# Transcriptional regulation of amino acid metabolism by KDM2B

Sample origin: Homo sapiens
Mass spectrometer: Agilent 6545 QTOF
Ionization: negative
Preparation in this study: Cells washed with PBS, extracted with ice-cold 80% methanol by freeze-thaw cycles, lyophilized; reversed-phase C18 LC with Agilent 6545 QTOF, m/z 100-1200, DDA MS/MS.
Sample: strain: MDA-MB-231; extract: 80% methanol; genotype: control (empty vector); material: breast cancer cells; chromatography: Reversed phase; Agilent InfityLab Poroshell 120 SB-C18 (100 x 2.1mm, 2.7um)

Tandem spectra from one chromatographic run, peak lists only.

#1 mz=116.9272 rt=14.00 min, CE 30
[116.9277,100]|[99.9246,20]|[73.0279,5]|[100.9240,3]

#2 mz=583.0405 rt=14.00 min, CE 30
[378.9966,100]|[358.9886,73]|[399.0076,66]|[419.0148,36]|[352.9838,30]|[390.9814,27]|[372.9940,19]|[482.9958,15]|[305.7242,15]|[275.0105,14]|[392.9984,14]|[453.9860,14]|[134.1516,13]|[178.2279,12]|[109.9734,11]

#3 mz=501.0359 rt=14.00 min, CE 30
[317.0044,100]|[337.0086,78]|[356.9764,73]|[296.9969,59]|[440.9866,49]|[376.9819,49]|[400.9879,40]|[290.9875,35]|[420.9906,32]|[380.9917,31]|[328.9823,31]|[392.9836,30]|[112.9840,21]|[276.9891,18]|[220.9836,16]|[108.9890,16]|[297.9947,16]|[357.4286,15]|[68.8956,13]

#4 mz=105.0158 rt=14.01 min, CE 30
[52.8063,100]|[53.4958,96]|[72.2342,88]|[105.0161,82]|[58.8341,81]

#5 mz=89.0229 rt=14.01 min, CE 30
[89.0227,100]|[59.0122,8]|[57.0163,6]|[73.0445,5]

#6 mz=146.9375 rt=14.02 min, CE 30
[102.9474,100]|[87.9240,38]|[70.9217,18]|[68.9944,10]|[99.0764,10]|[85.8931,9]

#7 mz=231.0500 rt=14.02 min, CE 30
[231.0489,100]|[190.9920,11]|[99.9246,10]|[115.9198,9]|[211.0012,8]|[182.9860,6]|[86.0087,6]|[143.9515,5]|[144.9229,4]|[202.8865,4]|[116.9277,4]|[87.0054,3]|[170.9862,3]|[187.8713,3]|[184.8765,3]|[102.0039,2]|[175.9414,2]|[185.8747,2]|[105.1428,2]|[130.9913,2]|[162.9863,2]

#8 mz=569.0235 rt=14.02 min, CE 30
[364.9803,100]|[384.9856,74]|[404.9952,57]|[425.0009,25]|[94.9932,12]|[342.9799,12]|[553.0959,11]|[340.9884,11]|[428.9925,10]|[248.9929,10]|[206.1348,10]|[123.8371,9]|[117.8736,9]

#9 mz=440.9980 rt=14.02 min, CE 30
[316.9813,100]|[336.9865,42]|[340.9839,27]|[400.9879,22]|[380.9776,21]|[360.9931,20]|[420.9987,17]|[266.9845,16]|[352.9838,14]|[314.9850,13]|[397.1092,9]|[312.9902,8]|[244.9837,7]|[285.1721,6]|[186.9975,6]|[332.9859,5]

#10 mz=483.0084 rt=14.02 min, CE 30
[402.9753,100]|[338.9845,86]|[299.0121,81]|[319.0157,67]|[442.9873,51]|[358.9977,51]|[356.9803,50]|[383.0028,32]|[422.9886,30]|[378.9823,29]|[290.9875,28]|[272.9971,27]|[354.9863,27]|[462.9899,26]|[348.9860,24]|[362.9920,24]|[189.2145,22]|[328.9823,22]|[310.9935,22]|[72.8748,19]|[211.7869,18]

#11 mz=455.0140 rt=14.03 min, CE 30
[310.9925,100]|[290.9855,70]|[331.0010,67]|[374.9857,61]|[354.9863,48]|[394.9860,42]|[414.9845,41]|[434.9964,40]|[328.9823,40]|[304.9853,36]|[348.9922,19]|[334.9774,16]|[254.9872,15]|[68.9944,15]|[346.9911,14]|[411.1227,13]|[286.9896,11]|[220.7719,10]|[102.9713,9]|[204.9886,9]

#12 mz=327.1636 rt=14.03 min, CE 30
[327.1618,100]|[242.9853,7]|[266.9811,6]|[69.8912,5]|[286.9910,4]|[306.9804,3]|[146.9377,3]|[278.9849,2]|[246.9963,1]|[240.9888,1]|[92.9941,1]|[98.0094,1]

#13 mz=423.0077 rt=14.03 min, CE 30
[298.9917,100]|[278.9847,72]|[382.9943,48]|[402.9768,43]|[316.9819,40]|[342.9738,37]|[362.9867,37]|[318.9995,30]|[322.9924,14]|[292.9846,11]|[175.8640,11]|[314.9903,10]|[296.9969,9]|[276.9891,9]|[334.9891,9]|[220.9836,8]|[64.8991,7]

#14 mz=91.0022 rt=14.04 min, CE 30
[71.0596,100]

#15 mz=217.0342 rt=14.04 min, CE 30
[217.0335,100]|[87.0053,7]|[172.0278,6]|[86.0087,6]|[200.0199,4]|[171.0309,2]|[144.0316,2]|[199.0228,2]|[197.0037,1]|[152.9963,1]|[99.9246,1]|[176.9953,1]|[133.0094,1]|[85.0127,1]|[143.0352,1]|[130.0156,1]

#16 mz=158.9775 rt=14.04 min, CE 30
[131.0125,100]|[130.0156,43]|[114.9878,21]|[102.9872,15]|[70.0667,7]|[131.9838,6]|[92.9941,5]|[116.9277,5]|[97.0647,5]|[86.9923,4]|[113.0022,3]

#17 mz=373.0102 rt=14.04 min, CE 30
[332.9777,100]|[266.9848,85]|[352.9810,56]|[248.9964,45]|[312.9883,29]|[269.0027,29]|[286.9946,22]|[304.9798,22]|[192.9885,21]|[236.9767,19]|[228.9877,19]|[292.9846,17]|[282.9832,11]|[272.9800,8]|[244.9837,7]|[329.2314,7]|[216.9880,6]|[328.0448,5]|[170.9862,5]|[204.9886,5]|[339.8564,5]|[242.9847,4]|[236.8038,4]|[284.9941,4]|[68.9939,4]|[116.9085,4]

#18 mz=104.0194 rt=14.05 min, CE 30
[70.9115,100]|[53.5430,33]|[73.1494,26]|[52.7206,26]

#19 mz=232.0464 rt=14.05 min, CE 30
[232.0481,100]|[115.9197,6]|[99.9246,5]|[87.0053,5]|[102.0041,4]|[144.9229,3]|[101.0212,3]|[86.0087,2]|[210.9998,2]|[187.9397,2]|[166.9921,2]|[143.9498,2]|[204.9886,2]|[103.0000,2]|[116.9277,2]|[212.9965,2]|[190.9920,2]|[192.9904,1]|[100.0251,1]|[164.9961,1]|[218.9229,1]|[187.0412,1]|[149.1329,1]|[149.0017,1]|[186.0238,1]|[204.8829,1]|[77.0048,1]|[151.1553,1]

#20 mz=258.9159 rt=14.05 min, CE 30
[146.9378,100]|[129.0202,88]|[130.0157,69]|[102.9475,34]|[216.0389,28]|[174.9976,27]|[128.0237,22]|[154.9918,15]|[217.0344,14]|[242.0353,14]|[215.0397,7]|[241.0385,6]|[230.9856,6]|[192.9879,6]|[195.0048,6]|[238.9929,5]|[131.0126,5]|[219.0059,5]|[190.9269,5]|[198.9989,4]|[72.0691,4]|[166.0688,3]|[173.9725,3]|[154.8639,2]|[103.9183,2]

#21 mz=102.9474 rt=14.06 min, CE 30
[87.9240,100]|[51.4297,48]|[59.8575,45]|[88.0485,43]|[62.2669,41]|[58.2441,40]

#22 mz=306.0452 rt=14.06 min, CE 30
[175.0198,100]|[174.0227,85]|[288.0346,62]|[289.0298,21]|[266.9843,21]|[287.0356,20]|[131.0126,16]|[262.0392,16]|[173.0275,15]|[130.0160,12]|[244.0256,11]|[263.0355,9]|[245.0237,7]|[261.0403,6]|[247.0000,5]|[264.9890,5]|[243.0314,4]|[219.0274,4]|[217.0335,4]|[71.0096,3]|[218.0285,3]|[306.0439,2]|[220.9836,2]|[201.0137,2]|[284.9986,2]

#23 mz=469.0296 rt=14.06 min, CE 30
[304.9996,100]|[325.0069,55]|[408.9847,55]|[284.9933,50]|[368.9818,46]|[344.9767,44]|[428.9841,44]|[388.9872,39]|[278.9849,32]|[364.9809,32]|[340.9884,30]|[448.9905,29]|[348.9922,25]|[328.9879,15]|[342.9919,14]|[316.9826,14]|[298.9925,13]|[112.9840,13]|[290.9875,13]|[94.0994,12]|[303.9875,12]|[311.2225,12]|[425.1089,12]|[332.9917,11]|[242.9847,10]|[68.9944,9]|[84.8791,9]

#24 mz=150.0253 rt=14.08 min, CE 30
[105.0162,100]|[104.0190,61]|[131.0127,14]|[130.0156,12]|[92.9269,6]|[122.9504,5]|[94.9247,4]|[90.9323,3]|[91.9198,2]|[93.9273,2]

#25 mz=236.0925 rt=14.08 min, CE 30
[236.0934,100]|[218.0313,12]|[219.0273,9]|[216.9880,8]|[103.0001,7]|[103.9183,6]|[87.9240,4]|[152.9963,3]|[214.9918,3]|[175.0198,3]|[193.0871,3]|[78.9576,3]|[173.0015,3]|[189.0344,2]|[174.0226,2]|[105.0151,2]|[206.0927,2]|[146.9377,2]|[104.0199,2]|[194.9867,1]|[89.0028,1]|[197.0011,1]|[131.0126,1]|[176.9976,1]|[178.8026,1]|[159.0069,1]|[190.0343,1]|[213.9402,1]

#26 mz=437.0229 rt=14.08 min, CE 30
[376.9888,100]|[356.9803,88]|[396.9886,77]|[293.0049,72]|[272.9971,62]|[336.9927,60]|[266.9845,58]|[290.9875,54]|[416.9883,51]|[316.9879,29]|[71.9173,25]|[332.9744,25]|[313.0060,25]|[328.9823,24]|[310.9935,23]|[252.9907,22]|[308.9952,20]|[250.9912,16]|[278.9849,15]|[314.7041,15]|[330.9950,15]|[327.7575,14]|[388.9872,14]|[68.9939,13]|[123.0656,13]

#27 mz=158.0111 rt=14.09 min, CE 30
[131.0127,100]|[130.0157,94]|[158.0114,23]|[114.9878,22]|[102.9872,16]|[129.0202,7]|[92.9941,6]|[97.0647,6]|[113.0592,5]|[86.9923,4]|[89.0227,3]

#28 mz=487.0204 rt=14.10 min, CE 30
[322.9908,100]|[342.9982,61]|[302.9843,35]|[406.9848,30]|[426.9853,28]|[340.9824,28]|[363.0052,28]|[386.9938,23]|[446.9939,22]|[316.9826,21]|[378.9823,14]|[266.9845,13]|[366.9865,13]|[300.9885,12]|[323.9968,11]|[338.9904,10]|[360.9865,9]|[228.9874,9]|[382.9744,7]|[358.9912,7]|[248.9929,7]|[204.9914,7]|[252.9869,7]|[274.9932,7]|[130.9927,6]|[279.8843,6]|[93.9826,6]|[109.0062,6]

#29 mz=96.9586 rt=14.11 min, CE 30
[96.9586,100]|[78.9576,79]|[79.9559,4]

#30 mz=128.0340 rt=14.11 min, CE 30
[128.0336,100]|[70.3010,42]|[65.0034,21]|[79.7940,20]|[126.4461,19]|[80.0706,19]|[95.5604,19]|[50.6016,15]

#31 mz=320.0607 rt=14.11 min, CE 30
[174.0230,100]|[174.9560,97]|[302.0518,88]|[278.9818,68]|[254.9870,67]|[189.0341,65]|[300.9934,56]|[188.0399,47]|[204.9886,44]|[303.0445,42]|[298.9925,41]|[288.0346,38]|[214.9918,33]|[131.0126,31]|[146.9596,31]|[260.9964,31]|[236.9975,30]|[276.0557,30]|[232.9830,30]|[259.0002,29]|[240.9888,28]|[281.0024,27]|[216.9880,26]|[238.9929,24]|[299.9954,21]|[289.0294,20]|[231.0056,19]|[194.9867,18]

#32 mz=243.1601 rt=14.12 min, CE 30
[243.1608,100]|[225.1483,80]|[181.1589,21]|[226.1512,6]|[174.9556,5]|[146.9593,3]

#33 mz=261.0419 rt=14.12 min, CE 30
[130.0155,100]|[131.0125,56]|[129.0201,26]|[218.0316,24]|[217.0336,17]|[243.0316,10]|[261.0402,10]|[244.0266,8]|[219.0273,3]|[216.0362,2]

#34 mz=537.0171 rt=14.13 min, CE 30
[372.9858,100]|[352.9832,88]|[392.9961,49]|[436.9911,24]|[413.0031,14]|[416.9803,13]|[333.0148,11]|[373.9936,11]|[537.0092,10]|[322.9924,10]|[388.9872,9]|[326.9878,8]|[94.9940,8]|[68.9944,8]|[408.9884,7]|[472.2737,7]|[456.9918,7]|[158.9879,7]|[257.0034,7]|[226.0031,7]|[183.7798,6]|[174.9978,6]|[87.9185,6]|[97.0583,6]

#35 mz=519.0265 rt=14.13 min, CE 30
[354.9983,100]|[334.9936,78]|[328.9823,42]|[375.0041,35]|[438.9908,28]|[314.9850,26]|[418.9904,19]|[378.9893,19]|[398.9847,18]|[332.9975,12]|[316.9826,11]|[394.9711,11]|[484.3983,10]|[156.0571,10]|[308.7223,10]|[214.9918,10]|[89.0689,10]

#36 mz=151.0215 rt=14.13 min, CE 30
[105.0161,100]|[104.0196,15]|[131.0127,11]|[92.9278,4]|[130.0156,4]|[94.9247,3]

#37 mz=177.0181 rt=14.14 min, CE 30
[113.0010,100]|[92.9941,98]|[132.0126,67]|[177.0174,45]|[131.0137,41]|[103.9183,22]|[118.8986,18]|[146.9596,18]|[62.9871,13]|[99.9237,12]|[147.9634,12]|[115.9185,10]|[63.9612,9]|[102.0039,8]|[131.8918,8]|[56.9718,8]

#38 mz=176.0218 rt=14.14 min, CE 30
[146.9598,100]|[113.0011,13]|[92.9941,11]|[118.9650,9]|[160.9765,7]|[147.9634,5]|[131.0126,5]|[176.0211,4]|[130.0156,2]

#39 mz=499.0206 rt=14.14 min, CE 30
[334.9947,100]|[354.9990,65]|[418.9904,58]|[310.9935,45]|[398.9847,42]|[373.0077,38]|[290.9875,35]|[458.9999,33]|[378.9823,32]|[332.9975,31]|[306.9804,31]|[375.0041,30]|[478.9836,28]|[312.9902,27]|[438.9908,26]|[314.9850,24]|[352.9901,21]|[350.9920,21]|[159.1230,20]|[398.7354,20]|[214.2106,20]|[78.8878,18]

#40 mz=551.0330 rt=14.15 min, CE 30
[366.9982,100]|[346.9899,96]|[340.9813,68]|[387.0002,66]|[326.9878,35]|[410.9884,23]|[406.9718,22]|[390.9814,21]|[430.9799,16]|[345.0071,16]|[179.0091,16]|[343.0763,15]|[371.1425,15]|[112.9840,14]|[287.7242,14]|[102.9911,12]

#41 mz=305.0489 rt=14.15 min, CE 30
[174.0224,100]|[287.0402,48]|[175.0195,44]|[288.0335,41]|[173.0272,39]|[264.9876,19]|[244.9837,13]|[262.0374,13]|[130.0153,11]|[131.0121,10]|[286.0422,10]|[261.0402,9]|[243.0309,9]|[284.9993,9]|[244.0263,7]|[220.9836,7]|[181.0089,5]|[154.9919,4]|[216.9880,4]|[224.9977,3]|[201.0137,3]|[172.0301,3]|[242.0355,2]|[129.0202,2]|[145.0272,2]|[263.0319,2]

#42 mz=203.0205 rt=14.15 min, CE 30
[158.0112,100]|[157.0138,30]|[130.0156,17]|[129.0201,5]|[159.9545,4]|[182.9857,3]

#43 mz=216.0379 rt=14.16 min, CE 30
[216.0391,100]|[86.0086,9]|[199.0229,6]|[171.0307,5]|[87.0054,4]|[152.9945,3]|[197.0037,3]|[176.9953,2]|[171.1390,2]|[166.9921,2]|[99.0315,2]|[178.0678,2]|[59.0122,1]|[70.8844,1]

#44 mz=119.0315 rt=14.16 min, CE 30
[119.0328,100]|[90.6222,70]|[50.8514,62]

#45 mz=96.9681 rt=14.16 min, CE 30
[78.9576,100]|[79.9559,4]

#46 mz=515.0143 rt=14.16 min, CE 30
[350.9857,100]|[370.9933,91]|[414.9845,89]|[331.0179,87]|[390.9887,84]|[434.9878,79]|[394.9935,64]|[374.9903,47]|[322.9924,41]|[291.0063,39]|[318.9833,38]|[311.0143,37]|[388.9872,37]|[125.0498,31]|[340.9824,29]|[112.9840,29]|[62.0160,28]|[495.0051,28]|[89.8959,26]

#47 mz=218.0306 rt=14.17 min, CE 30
[218.0315,100]|[87.0054,6]|[173.0229,5]|[172.0277,4]|[86.0087,2]|[200.0195,2]|[201.0164,2]|[144.0318,1]|[145.0288,1]|[198.9989,1]

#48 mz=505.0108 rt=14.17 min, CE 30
[340.9812,100]|[360.9915,66]|[380.9977,39]|[424.9925,22]|[404.9855,16]|[396.9816,16]|[338.9845,12]|[255.9010,12]|[464.9897,11]|[376.9819,10]|[378.9893,9]|[484.9955,9]|[445.0016,9]|[364.9809,8]|[94.9940,6]|[341.9879,6]|[384.9941,6]|[272.9928,6]|[330.9893,6]|[92.9949,6]|[348.9922,6]|[112.9840,5]|[312.7173,5]

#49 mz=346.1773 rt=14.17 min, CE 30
[346.1771,100]|[326.9848,14]|[306.9758,13]|[78.9579,12]|[328.0448,8]|[302.0512,7]|[85.0031,6]|[329.0445,4]|[240.9888,4]|[96.9686,3]|[305.9880,3]|[238.9929,3]|[148.0198,3]|[128.0087,3]|[314.0327,3]|[273.9838,2]

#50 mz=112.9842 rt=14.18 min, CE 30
[68.9945,100]|[112.9840,4]|[71.1973,3]

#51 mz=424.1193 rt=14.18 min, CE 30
[424.1212,100]|[381.1132,4]|[364.9821,3]|[384.9860,3]|[404.9855,2]|[324.9892,1]|[278.9849,1]|[344.9828,1]|[72.0116,1]|[279.9909,1]|[362.9855,1]|[298.9925,1]|[83.0964,1]|[271.2556,1]|[177.0154,1]
